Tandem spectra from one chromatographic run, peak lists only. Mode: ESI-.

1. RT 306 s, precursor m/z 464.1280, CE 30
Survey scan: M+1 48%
61.9887	100
134.9530	26
142.1037	24
162.8585	24
329.2285	30

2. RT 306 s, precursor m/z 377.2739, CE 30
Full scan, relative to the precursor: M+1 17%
50.0532	14
78.9273	13
81.9178	12
116.9291	100
131.1359	13
176.7852	14
204.9593	13
221.1384	13
333.0832	22

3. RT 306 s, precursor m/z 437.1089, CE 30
80.9656	20
102.1398	4
148.9345	4
269.0334	5
315.0883	4
323.0938	9
325.0742	51
337.1097	100
338.1170	20
353.0549	7
353.1041	43
368.1288	42
369.1364	4
379.1198	44
394.1423	21
406.1779	15
407.1868	18

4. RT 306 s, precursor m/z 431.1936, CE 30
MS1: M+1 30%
106.9490	20
116.9287	40
136.1405	26
177.9040	23
178.9112	33
301.8455	22
431.1893	100

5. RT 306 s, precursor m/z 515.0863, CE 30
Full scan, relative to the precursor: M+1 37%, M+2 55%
86.3190	14
97.1704	13
147.0295	16
303.2833	16
347.0127	100

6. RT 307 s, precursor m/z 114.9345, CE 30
40.9189	3
97.9316	4
102.9890	4
114.9347	100

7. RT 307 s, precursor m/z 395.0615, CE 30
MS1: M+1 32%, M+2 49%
100.9345	15
116.9287	100
117.9282	13
226.9891	19
269.0357	25
304.2640	14
349.0100	20

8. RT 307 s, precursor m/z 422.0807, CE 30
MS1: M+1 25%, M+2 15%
61.9887	100
81.0235	50
123.8439	57
289.0406	57
330.9157	57

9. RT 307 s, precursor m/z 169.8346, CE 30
45.0061	14
125.0251	100
132.8687	27
134.8663	79
169.8348	41

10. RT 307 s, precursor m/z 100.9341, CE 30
57.0347	1
59.0140	2
73.0298	5
100.9340	100

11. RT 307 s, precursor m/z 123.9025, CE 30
60.0654	7
94.0300	9
123.9024	100

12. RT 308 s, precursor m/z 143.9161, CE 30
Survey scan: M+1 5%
51.9001	7
99.9263	100
100.9342	25
143.9167	35

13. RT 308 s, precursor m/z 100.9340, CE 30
59.0140	2
73.0300	8
78.9709	2
100.9340	100

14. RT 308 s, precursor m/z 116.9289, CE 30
73.0299	1
99.9261	2
116.9290	100

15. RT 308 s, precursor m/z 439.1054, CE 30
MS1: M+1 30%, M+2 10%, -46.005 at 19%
287.0583	100
380.1271	68
395.1938	75

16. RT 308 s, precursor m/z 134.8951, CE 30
134.0478	2
134.8677	5
134.8952	100
134.9220	1
134.9394	1
135.0315	1

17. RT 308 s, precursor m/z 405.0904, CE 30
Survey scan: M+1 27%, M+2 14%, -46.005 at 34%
51.8938	27
97.0427	29
226.9890	76
268.2281	29
269.0347	100

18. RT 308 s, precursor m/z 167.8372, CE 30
60.0000	22
132.8684	100
155.1570	19
167.8378	44

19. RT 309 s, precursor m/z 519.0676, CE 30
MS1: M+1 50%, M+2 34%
59.9123	75
63.0628	84
133.9907	81
384.3109	85
501.0580	100

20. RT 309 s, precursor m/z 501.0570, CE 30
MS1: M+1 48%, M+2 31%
53.9539	60
78.0442	67
116.9294	100
187.8901	64
472.0104	94

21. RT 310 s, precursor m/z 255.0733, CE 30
57.5015	97
62.1840	93
62.8404	100
81.1141	93
235.3377	95

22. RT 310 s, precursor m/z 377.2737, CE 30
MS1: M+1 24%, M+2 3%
68.8995	13
93.0925	14
116.9292	100
117.9292	15
234.9286	13
311.3749	14
358.8478	30

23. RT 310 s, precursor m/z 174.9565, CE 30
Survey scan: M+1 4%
44.9984	24
52.9009	7
118.9668	9
146.9617	100

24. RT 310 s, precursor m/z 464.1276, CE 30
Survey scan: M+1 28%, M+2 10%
61.9885	100
75.8726	17
218.1607	19
225.2652	17
259.7579	15

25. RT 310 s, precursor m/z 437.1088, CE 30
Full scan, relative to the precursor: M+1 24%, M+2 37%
71.9978	6
80.9655	51
116.9289	6
190.8907	6
269.0350	52
322.0794	14
322.8778	6
352.0911	17
360.1667	8
361.1790	6
377.1049	28
378.1075	100
379.1096	37
390.1418	8
393.1310	66
394.1374	33
405.1664	30
406.1785	41
407.1826	16
419.3686	15
421.1635	20

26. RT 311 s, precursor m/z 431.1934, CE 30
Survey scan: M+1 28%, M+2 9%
53.9925	11
116.9294	23
178.9117	31
431.1946	100

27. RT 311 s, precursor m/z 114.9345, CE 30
43.0569	3
114.9346	100

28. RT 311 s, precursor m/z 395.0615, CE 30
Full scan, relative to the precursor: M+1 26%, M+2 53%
116.9293	100
194.9066	25
226.9875	30
269.0360	31
349.0147	20

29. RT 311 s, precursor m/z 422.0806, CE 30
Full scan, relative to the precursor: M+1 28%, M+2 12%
61.4849	31
61.9889	100
125.7901	30
208.2493	32
391.7596	29

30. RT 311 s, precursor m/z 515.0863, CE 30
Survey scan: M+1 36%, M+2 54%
149.9001	7
216.7667	8
347.0121	100
348.0137	10
362.1976	8
461.0961	13

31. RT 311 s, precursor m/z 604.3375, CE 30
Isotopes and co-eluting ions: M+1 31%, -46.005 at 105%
81.0694	24
116.9296	28
165.0101	22
190.1711	23
275.9950	23
306.3091	28
558.3335	100

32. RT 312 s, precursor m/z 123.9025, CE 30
41.9280	6
94.0304	10
123.9024	100

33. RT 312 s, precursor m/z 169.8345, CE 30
102.0222	16
125.0251	87
132.8687	21
134.8661	100
169.8353	32

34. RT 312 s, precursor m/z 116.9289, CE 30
73.0298	1
99.9262	2
116.9290	100

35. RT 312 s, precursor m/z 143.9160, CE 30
41.0045	8
99.9262	100
100.9342	30
143.9164	35

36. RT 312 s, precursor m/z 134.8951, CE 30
134.0478	2
134.8676	5
134.8951	100
134.9168	1
134.9221	1
134.9395	1

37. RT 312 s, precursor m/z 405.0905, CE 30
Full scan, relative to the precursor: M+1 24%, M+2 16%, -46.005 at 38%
52.3519	22
186.5733	25
226.9878	100
269.0347	58
316.8191	23

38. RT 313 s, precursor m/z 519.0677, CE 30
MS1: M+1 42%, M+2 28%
69.1013	93
154.0218	86
266.2220	100
349.0153	97
413.6775	87

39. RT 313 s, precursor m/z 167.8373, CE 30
50.6924	16
55.4571	16
74.2838	15
78.2646	15
85.0343	18
106.3179	17
112.5152	15
132.8682	100
167.8374	33

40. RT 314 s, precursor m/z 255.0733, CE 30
90.7552	100
153.0034	94

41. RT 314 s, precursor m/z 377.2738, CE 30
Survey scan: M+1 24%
76.0646	11
100.9341	16
116.9291	100
155.9952	11
333.1900	12
358.8478	29

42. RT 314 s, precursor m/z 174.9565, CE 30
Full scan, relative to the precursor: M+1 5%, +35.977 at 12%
44.9984	17
112.0495	7
118.9662	7
130.0597	10
146.9615	100
174.9574	9

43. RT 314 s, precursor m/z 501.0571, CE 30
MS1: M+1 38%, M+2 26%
61.9886	88
89.0471	68
116.9292	94
123.9777	64
195.0122	56
231.0166	71
260.0576	65
328.7246	65
413.9284	66
425.9835	73
439.0170	100
455.0164	84
472.0204	97

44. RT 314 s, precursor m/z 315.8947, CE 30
67.0772	9
87.9008	8
116.9290	100
130.9561	10
194.9071	23
298.8766	9

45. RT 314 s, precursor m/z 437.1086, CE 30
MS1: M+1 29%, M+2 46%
80.9654	100
101.0248	11
102.0411	7
116.9293	8
148.8432	8
197.2310	7
216.9973	7
269.0349	92
303.7411	7
336.1454	14
378.1099	33
379.1185	48
393.1271	13
394.1409	16
405.1692	9
406.1782	21
407.1853	22
419.3639	16

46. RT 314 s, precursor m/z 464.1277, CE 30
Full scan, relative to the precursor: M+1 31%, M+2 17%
56.8861	12
61.9887	100
86.5240	14
104.8083	13
419.0543	14

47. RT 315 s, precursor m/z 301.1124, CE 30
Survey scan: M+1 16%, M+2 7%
100.9333	4
221.1556	37
301.1128	100

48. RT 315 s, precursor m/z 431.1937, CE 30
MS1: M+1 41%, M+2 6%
116.9292	12
119.9280	12
162.9174	14
178.9114	27
216.2703	11
303.1818	13
413.1805	13
431.1939	100

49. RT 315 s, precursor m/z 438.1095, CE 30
80.9659	48
121.1265	34
199.7822	36
232.0140	36
297.0037	44
327.7111	44
379.1214	100
402.1329	45

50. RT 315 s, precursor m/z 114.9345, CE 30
104.9758	3
114.9346	100

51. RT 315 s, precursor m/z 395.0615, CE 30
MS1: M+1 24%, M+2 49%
116.9291	100
160.0144	15
226.9885	47
244.0527	16
269.0357	39
349.0108	22
359.0887	18

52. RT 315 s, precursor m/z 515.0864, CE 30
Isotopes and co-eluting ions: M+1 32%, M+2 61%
62.5463	7
347.0125	100
348.0139	9
362.6494	8
461.0994	20

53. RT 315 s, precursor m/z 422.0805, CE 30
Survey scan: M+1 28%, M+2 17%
61.9887	100
71.1039	21
85.0216	17
107.0532	20
145.1303	19
159.8787	17
164.9053	24
166.0710	19
168.8846	22
373.8642	21

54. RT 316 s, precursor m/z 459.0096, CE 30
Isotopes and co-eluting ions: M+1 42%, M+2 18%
116.9296	100
129.0355	40
230.8935	43
443.9885	56

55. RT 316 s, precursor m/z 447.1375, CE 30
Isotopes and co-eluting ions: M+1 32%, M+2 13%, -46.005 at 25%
183.1321	7
269.0345	100
316.3387	7
364.7004	8

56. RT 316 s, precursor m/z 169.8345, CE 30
123.1636	11
125.0252	100
132.8687	28
134.8660	74
160.0898	10
169.8353	31

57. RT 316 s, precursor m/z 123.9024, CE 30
57.4100	6
80.1775	5
123.9026	100

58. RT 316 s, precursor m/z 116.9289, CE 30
73.0300	1
99.9261	2
116.9290	100

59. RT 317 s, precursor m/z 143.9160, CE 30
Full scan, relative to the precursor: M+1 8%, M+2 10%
99.9262	100
100.9265	10
100.9344	22
143.9166	28

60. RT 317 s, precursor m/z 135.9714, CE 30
49.0100	12
71.0031	13
102.1231	17
135.9716	100

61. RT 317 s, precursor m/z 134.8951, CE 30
134.0479	2
134.8677	6
134.8952	100
134.9167	1
134.9220	1
134.9400	1
135.0317	1

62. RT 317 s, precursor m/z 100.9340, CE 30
43.0053	1
59.0139	2
73.0298	3
100.9340	100

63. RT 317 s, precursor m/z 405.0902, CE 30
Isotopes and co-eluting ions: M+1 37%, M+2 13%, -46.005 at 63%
59.2434	27
76.2169	26
116.0210	33
226.9889	100
269.0357	73

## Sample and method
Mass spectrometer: Thermo Orbitrap Exploris 120
Material: sterilized milk culture
Treatment: thermophilic isolate inoculated, 55 C for 48 hours
Method: negative ion mode
Strain: isolate FR1
Group: thermophile
Sample: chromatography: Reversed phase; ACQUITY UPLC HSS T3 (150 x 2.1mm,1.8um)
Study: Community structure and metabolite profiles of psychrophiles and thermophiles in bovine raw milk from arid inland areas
